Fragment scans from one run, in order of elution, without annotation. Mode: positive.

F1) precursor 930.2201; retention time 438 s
128.1052 = 142
189.8943 = 100
227.9698 = 142
267.0196 = 165
268.9934 = 123
276.8112 = 195
281.0609 = 195
284.1347 = 126
290.8306 = 115
299.0768 = 130
355.0630 = 214
363.1228 = 92
371.1071 = 107
372.0930 = 130
374.0973 = 103
399.7252 = 126
401.1887 = 107
431.0736 = 149
447.1180 = 92
459.8461 = 107
481.8551 = 142
497.9263 = 165
508.8371 = 138
529.9620 = 134
540.8080 = 126
594.9048 = 149
595.1394 = 115
618.0035 = 107
640.6937 = 96
761.5332 = 103
762.5981 = 96
781.6996 = 115
785.3024 = 96
791.6812 = 115
838.6989 = 119
930.2202 = 1000

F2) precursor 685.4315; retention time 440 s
80.9480 = 247
136.9124 = 80
137.0648 = 80
207.9683 = 98
216.9243 = 137
226.9543 = 80
254.8223 = 86
257.9615 = 113
291.9953 = 95
314.7860 = 80
341.2768 = 80
346.7965 = 176
358.8522 = 98
392.8074 = 95
395.7930 = 104
400.9109 = 89
401.0081 = 113
409.9047 = 128
469.9978 = 95
470.1527 = 116
482.8323 = 104
492.2404 = 80
506.8210 = 89
507.8634 = 125
515.2497 = 71
515.9633 = 98
537.7185 = 89
537.7888 = 107
539.0352 = 86
559.1089 = 83
566.7902 = 101
566.9576 = 98
624.1263 = 77
653.2847 = 77
681.7950 = 131
685.4337 = 1000

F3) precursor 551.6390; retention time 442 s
80.9455 = 52
115.9660 = 90
121.1034 = 96
155.1638 = 96
182.9942 = 81
200.8645 = 64
206.8964 = 102
216.9276 = 58
218.9186 = 73
222.8776 = 78
242.8455 = 67
268.8438 = 61
276.8784 = 52
298.3495 = 241
317.8459 = 67
332.8446 = 90
344.8634 = 142
359.6870 = 81
375.1661 = 122
375.9300 = 87
381.2931 = 49
387.0780 = 84
403.2672 = 61
419.2768 = 96
485.8083 = 125
494.7663 = 116
509.3159 = 102
512.2077 = 55
548.6276 = 55
551.6331 = 1000

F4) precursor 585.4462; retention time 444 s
80.9504 = 543
126.9734 = 359
139.0340 = 304
140.0685 = 370
202.9422 = 359
206.8946 = 326
216.9245 = 1000
225.8854 = 207
240.8537 = 239
256.8029 = 217
284.9067 = 326
336.8718 = 304
339.9179 = 272
344.7718 = 185
350.8895 = 196
362.9235 = 304
363.8623 = 283
373.2281 = 380
388.7722 = 228
399.8133 = 435
416.7647 = 196
424.8116 = 391
444.7399 = 402
478.8128 = 250
530.2437 = 261
543.8442 = 250
582.3585 = 272
582.4271 = 283
585.4520 = 413

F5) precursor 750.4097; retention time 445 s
170.9641 = 83
186.9136 = 91
191.9792 = 93
216.9190 = 163
218.8999 = 67
226.9546 = 153
271.1051 = 80
315.0539 = 150
321.0947 = 86
331.1407 = 215
344.0362 = 80
350.8833 = 86
367.1685 = 67
385.8772 = 65
398.8118 = 91
402.9557 = 80
429.7874 = 93
432.8986 = 73
440.8458 = 67
445.9414 = 73
498.8673 = 65
525.2844 = 67
531.9428 = 80
557.7112 = 73
584.7405 = 88
598.2650 = 91
606.5701 = 78
634.7610 = 83
645.0278 = 73
660.7449 = 83
687.1567 = 67
709.3811 = 1000
710.3739 = 723
710.4756 = 86
711.3890 = 316
712.3779 = 303

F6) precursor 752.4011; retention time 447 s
90.9773 = 51
97.1002 = 37
133.0987 = 39
184.0707 = 73
200.9506 = 46
206.8983 = 59
216.9274 = 83
226.8817 = 37
226.9491 = 49
233.0229 = 55
244.8440 = 52
281.8320 = 44
292.8953 = 42
337.7660 = 69
337.8611 = 51
446.8904 = 37
487.6847 = 45
488.9395 = 44
506.0111 = 45
518.9528 = 45
520.8168 = 51
548.8408 = 46
553.6532 = 38
572.2430 = 37
610.5253 = 41
616.8553 = 48
693.3476 = 55
693.3865 = 56
694.3501 = 53
709.3845 = 1000
710.0411 = 39
710.3928 = 188
711.3787 = 321
712.3827 = 163
713.3858 = 120
748.5590 = 39

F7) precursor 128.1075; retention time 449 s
86.0978 = 499
88.2839 = 81
98.9588 = 102
128.1068 = 1000

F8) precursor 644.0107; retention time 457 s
184.1337 = 141
187.9342 = 79
231.8923 = 94
240.9134 = 65
250.8515 = 85
254.1491 = 132
266.9854 = 53
285.8105 = 85
290.9168 = 88
320.8384 = 53
362.7636 = 65
410.2117 = 56
424.8323 = 88
430.7247 = 68
435.7064 = 62
500.7860 = 62
503.1216 = 115
528.7821 = 118
588.2088 = 115
591.4144 = 138
598.5710 = 59
599.2180 = 74
644.0120 = 1000

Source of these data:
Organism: Homo sapiens
Instrument: maXis
Preparation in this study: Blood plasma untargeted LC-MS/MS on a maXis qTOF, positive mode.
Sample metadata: material: blood plasma; method: LC-MS/MS positive mode maXis; treatment: probe drugs (omeprazole, dextromethorphan, caffeine, midazolam); time: 480 min after dosing; clinical group: before antibiotics
Project: INN - Drug Metabolism Blood
